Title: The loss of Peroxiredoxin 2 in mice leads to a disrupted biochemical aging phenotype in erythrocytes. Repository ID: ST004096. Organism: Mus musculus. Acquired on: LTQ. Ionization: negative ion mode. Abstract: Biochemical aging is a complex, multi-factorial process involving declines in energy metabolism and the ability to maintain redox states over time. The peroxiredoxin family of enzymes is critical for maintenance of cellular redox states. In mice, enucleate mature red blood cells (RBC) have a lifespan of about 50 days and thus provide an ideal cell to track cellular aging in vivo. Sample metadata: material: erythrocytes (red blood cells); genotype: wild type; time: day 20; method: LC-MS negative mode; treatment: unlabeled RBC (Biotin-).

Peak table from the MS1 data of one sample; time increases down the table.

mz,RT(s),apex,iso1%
384.5,241,2.1e3,-
557.1,241,1.6e3,-
749.9,241,1.4e3,-
312.5,242,7.8e3,-
215.1,242,6.3e3,-
218.1,242,5.4e3,-
440.8,242,4.1e3,-
365.5,242,3.9e3,-
174.2,242,3.7e3,-
249.2,242,3.2e3,-
322.3,242,3.0e3,-
415.2,242,2.9e3,-
402.7,242,2.6e3,-
338.3,242,2.4e3,-
589.2,242,2.3e3,-
260.8,242,2.3e3,-
384.9,242,2.3e3,-
434.0,242,2.1e3,-
462.1,242,2.0e3,-
501.1,242,1.9e3,-
708.3,242,1.9e3,-
216.2,242,1.9e3,-
562.3,242,1.9e3,-
463.0,242,1.7e3,-
426.1,242,1.4e3,-
820.0,242,1.4e3,-
323.2,242,1.4e3,-
468.1,242,1.4e3,-
512.7,242,1.4e3,-
220.0,242,1.1e4,-
316.4,242,1.0e4,-
217.3,242,4.5e3,-
825.4,242,2.5e3,-
411.2,242,2.5e3,-
234.1,242,2.5e3,-
702.7,242,2.0e3,-
492.8,242,1.9e3,-
353.2,242,1.9e3,-
458.6,242,1.8e3,-
495.5,242,1.7e3,-
532.1,242,1.7e3,-
354.9,242,1.5e3,-
459.4,242,1.5e3,-
583.4,242,1.4e3,-
637.9,242,1.4e3,66
601.4,242,1.4e3,-
451.7,242,1.4e3,-
248.1,242,1.3e3,-
203.4,243,1.2e4,-
253.2,243,1.1e4,-
280.5,243,5.5e3,-
178.2,243,5.5e3,-
475.5,243,3.7e3,38
222.2,243,3.6e3,-
309.1,243,3.5e3,-
445.8,243,2.7e3,-
555.3,243,2.0e3,-
631.6,243,1.9e3,-
383.1,243,1.7e3,-
375.6,243,1.3e3,-
737.7,243,1.3e3,-
221.1,243,5.3e3,-
264.6,243,2.7e3,-
266.6,243,2.6e3,-
416.9,243,2.5e3,-
412.7,243,2.5e3,-
272.3,243,2.4e3,-
637.3,243,2.2e3,-
575.0,243,2.2e3,-
408.0,243,2.1e3,-
486.6,243,2.0e3,33
359.1,243,1.9e3,-
422.8,243,1.7e3,-
371.8,243,1.7e3,-
382.2,243,1.7e3,-
509.0,243,1.6e3,-
274.4,243,1.6e3,-
645.4,243,1.4e3,-
418.6,243,2.5e3,-
938.1,243,2.0e3,-
386.2,243,2.0e3,-
717.9,243,1.6e3,-
628.2,243,1.4e3,-
535.1,243,1.4e3,-
392.8,243,1.4e3,-
258.3,244,2.5e3,-
398.9,244,2.1e3,-
561.2,244,1.8e3,-
580.8,244,1.7e3,-
254.5,244,8.8e3,-
301.7,244,5.1e3,-
605.2,244,4.1e3,60
327.3,244,2.5e3,-
437.1,244,1.9e3,-
648.3,244,1.9e3,63
387.8,244,1.8e3,-
348.7,244,1.6e3,-
371.4,244,1.6e3,-
357.6,244,1.5e3,-
595.8,244,1.4e3,-
705.6,244,1.3e3,-
250.3,245,3.7e3,-
366.3,245,1.7e3,-
446.7,245,1.5e3,-
587.8,245,8.9e3,45
532.8,245,3.7e3,30
686.1,245,2.8e3,-
268.3,245,2.3e3,-
291.3,245,2.2e3,-
273.1,245,2.0e3,-
586.4,245,1.4e3,-
264.3,246,3.2e3,-
286.9,246,2.0e3,-
372.2,246,2.0e3,-
604.2,246,1.5e4,-
626.2,246,2.2e3,-
532.3,246,1.8e3,-
328.9,246,3.5e3,-
447.6,246,1.6e3,-
333.6,247,3.3e3,-
300.5,247,2.5e3,-
324.2,247,2.0e3,-
505.5,247,1.8e3,-
461.3,247,1.6e3,-
480.7,247,1.4e3,-
522.6,247,1.6e3,-
308.3,247,1.6e3,-
328.1,248,2.4e3,-
518.3,248,2.0e3,48
370.6,248,1.9e3,-
528.7,248,1.7e3,-
360.7,248,1.5e3,-
516.8,248,1.5e3,-
578.7,248,1.3e3,-
265.1,248,2.0e3,-
344.4,248,1.8e3,-
338.2,248,1.8e3,-
345.5,248,1.7e3,-
499.9,248,1.5e3,-
352.5,248,1.5e3,-
396.6,248,1.4e3,-
597.6,248,1.4e3,-
496.2,248,1.3e3,-
314.9,249,5.9e3,-
440.5,249,4.4e3,-
484.7,249,2.5e3,-
342.4,249,2.1e3,-
381.4,249,2.1e3,-
472.8,249,2.1e3,-
326.2,249,1.8e3,-
246.2,249,1.8e3,-
355.7,249,1.6e3,-
471.7,249,1.5e3,-
431.9,249,1.5e3,-
569.7,249,1.4e3,-
372.9,249,4.9e3,-
670.6,249,2.5e3,-
434.5,249,1.7e3,-
511.6,249,1.5e3,-
252.3,250,2.3e3,-
435.7,250,1.7e3,-
468.5,250,1.7e3,-
474.7,250,1.5e3,-
473.9,250,1.5e3,-
313.2,250,7.2e3,35
460.8,250,2.1e3,-
418.8,250,1.8e3,-
425.3,250,1.8e3,-
568.5,250,1.8e3,-
432.8,250,1.7e3,-
384.6,250,1.6e3,-
401.7,250,1.6e3,-
162.1,250,7.9e3,-
327.0,250,3.6e3,-
396.2,250,2.3e3,-
429.2,250,1.9e3,-
398.4,250,1.7e3,-
673.0,250,1.3e3,-
228.2,251,5.5e3,-
583.8,251,2.1e3,-
524.4,251,2.0e3,-
488.6,251,1.7e3,-
430.7,251,1.7e3,-
266.2,251,1.7e3,-
492.5,251,1.6e3,-
341.6,251,1.6e3,-
444.8,251,1.5e3,-
449.8,251,1.4e3,-
694.0,251,1.3e3,-
325.0,251,1.8e3,-
485.8,251,1.8e3,-
585.5,251,1.7e3,-
564.8,251,1.5e3,-
418.3,252,4.7e3,-
237.1,252,3.2e3,-
301.1,252,2.7e3,-
238.2,252,1.7e3,-
523.4,252,1.7e3,-
476.9,252,1.5e3,-
588.2,252,1.4e3,-
356.5,252,4.9e3,-
412.6,252,1.8e3,-
373.7,252,1.7e3,-
457.2,252,1.6e3,-
726.8,252,1.6e3,-
416.3,252,1.4e3,-
575.6,253,2.0e3,-
247.1,253,1.7e3,-
580.4,253,1.7e3,-
502.4,253,4.7e3,36
367.6,253,2.0e3,-
478.0,253,2.0e3,-
331.7,253,1.8e3,-
655.1,253,1.7e3,-
596.2,253,1.7e3,-
491.8,253,1.6e3,-
384.2,253,1.6e3,-
495.0,253,1.5e3,-
405.1,253,1.5e3,-
450.9,253,1.4e3,-
448.9,253,1.4e3,-
344.9,254,2.7e3,-
482.5,254,2.3e3,-
431.3,254,2.0e3,-
252.1,254,1.9e3,-
363.0,254,1.8e3,-
394.9,254,1.6e3,-
374.7,254,1.4e3,-
370.9,254,3.0e3,-
363.3,254,2.1e3,-
493.9,254,2.0e3,-
342.4,254,1.8e3,-
545.9,254,1.5e3,-
289.0,254,1.4e3,-
619.3,254,1.3e3,-
442.0,255,2.1e3,-
350.9,255,1.8e3,-
404.1,255,1.7e3,-
378.8,255,1.7e3,-
402.2,255,1.7e3,-
224.2,255,1.7e3,-
326.3,255,1.7e3,-
480.4,255,1.6e3,-
345.6,255,1.5e3,-
287.6,255,1.4e3,-
400.8,255,3.9e3,-
386.1,255,2.0e3,-
424.7,255,1.8e3,-
368.3,255,1.7e3,-
586.4,255,1.7e3,-
337.2,255,1.5e3,-
493.4,255,1.4e3,-
579.8,255,1.3e3,-
348.4,255,1.6e3,-
338.1,255,1.6e3,-
428.7,255,1.4e3,-
341.0,256,2.6e3,-
250.2,256,2.3e3,-
407.9,256,2.2e3,-
406.3,256,2.0e3,-
477.3,256,1.7e3,-
343.6,256,1.6e3,-
539.9,256,1.6e3,-
359.3,256,1.4e3,-
433.0,256,1.4e3,-
343.0,256,2.3e3,-
474.7,256,1.9e3,-
500.3,256,1.6e3,-
523.9,256,1.5e3,-
462.6,256,1.5e3,-
457.1,256,1.4e3,-
519.5,256,1.4e3,-
338.6,257,2.7e3,-
432.5,257,2.3e3,-
392.6,257,2.1e3,-
498.9,257,2.0e3,-
264.6,257,1.9e3,-
548.0,257,1.7e3,-
454.6,257,1.7e3,-
541.8,257,1.6e3,-
366.6,257,1.5e3,-
442.7,257,1.5e3,-
677.9,257,1.4e3,-
466.9,257,1.3e3,-
706.1,257,1.3e3,-
286.7,257,3.1e3,-
414.7,257,2.4e3,-
469.9,257,2.1e3,-
478.6,257,2.0e3,-
409.2,257,1.9e3,-
455.2,257,1.9e3,-
310.7,257,1.8e3,-
458.8,257,1.6e3,-
436.9,257,1.5e3,-
517.3,257,1.5e3,-
632.7,257,1.4e3,-
272.8,258,2.5e3,-
357.4,258,2.2e3,-
394.3,258,2.0e3,-
345.9,258,2.0e3,-
542.4,258,1.7e3,-
525.7,258,1.7e3,-
379.6,258,1.5e3,-
352.6,258,1.5e3,-
505.5,258,1.5e3,-
358.9,258,1.4e3,-
334.6,258,6.6e3,-
370.7,258,2.9e3,-
325.3,258,2.3e3,-
458.5,258,2.2e3,-
416.6,258,2.2e3,-
395.7,258,1.9e3,-
431.5,258,1.9e3,-
421.5,258,1.8e3,-
260.1,258,1.7e3,-
376.6,258,1.5e3,-
508.3,258,1.3e3,-
328.6,259,4.4e3,-
440.0,259,4.3e3,-
500.9,259,1.5e3,-
387.7,259,1.5e3,-
247.0,259,1.5e3,-
378.6,259,1.5e3,-
385.7,259,1.4e3,-
558.5,259,1.3e3,-
418.6,259,4.6e3,-
416.1,259,4.4e3,-
326.6,259,3.6e3,-
417.3,259,2.7e3,-
258.3,259,2.1e3,-
331.3,259,1.9e3,-
310.2,259,1.8e3,-
348.7,259,1.7e3,-
384.7,259,1.5e3,-
481.6,259,1.5e3,-
332.5,259,1.4e3,-
437.7,259,1.3e3,-
440.7,260,3.4e3,-
339.4,260,3.1e3,-
645.3,260,2.0e3,-
576.6,260,1.9e3,-
396.7,260,1.9e3,-
460.9,260,1.8e3,-
409.8,260,1.8e3,-
484.6,260,1.6e3,-
406.8,260,1.5e3,-
642.2,260,1.4e3,-
447.1,260,2.1e3,-
347.0,260,2.0e3,-
390.9,260,1.8e3,-
543.1,260,1.7e3,-
538.1,260,1.6e3,-
436.6,260,1.6e3,-
358.1,260,1.5e3,-
429.4,260,1.3e3,-
671.4,260,1.3e3,-
603.6,260,1.3e3,-
468.6,260,2.2e3,-
670.4,260,1.5e3,-
273.2,261,2.3e3,-
623.5,261,2.1e3,-
462.8,261,1.9e3,-
261.2,261,9.6e3,-
250.2,261,3.4e3,-
248.1,261,3.2e3,-
944.1,261,2.3e3,-
945.7,261,2.3e3,-
252.1,261,2.2e3,-
548.1,261,1.9e3,-
661.8,261,1.8e3,-
340.7,261,1.8e3,-
611.1,261,1.7e3,-
349.3,261,1.4e3,-
534.3,262,9.7e3,28
618.5,262,3.5e3,-
639.4,262,2.7e3,-
338.2,262,2.2e3,-
723.5,262,1.6e3,59
619.1,262,1.5e3,-
620.0,262,1.4e3,-
329.0,262,4.5e3,-
399.2,262,2.8e3,-
641.2,262,2.3e3,-
395.0,262,1.6e3,-
617.0,262,1.5e3,-
274.2,263,1.8e3,-
259.3,263,1.6e3,-
572.5,263,1.6e3,-
316.7,263,5.0e3,-
386.8,263,2.4e3,-
294.3,263,1.6e3,-
529.5,263,1.4e3,-
637.1,263,1.4e3,-
404.3,263,1.3e3,-
266.0,263,1.3e3,-
228.3,264,7.6e3,-
327.3,264,3.2e3,-
306.7,264,1.6e3,-
385.0,264,1.5e3,-
625.4,264,1.5e3,-
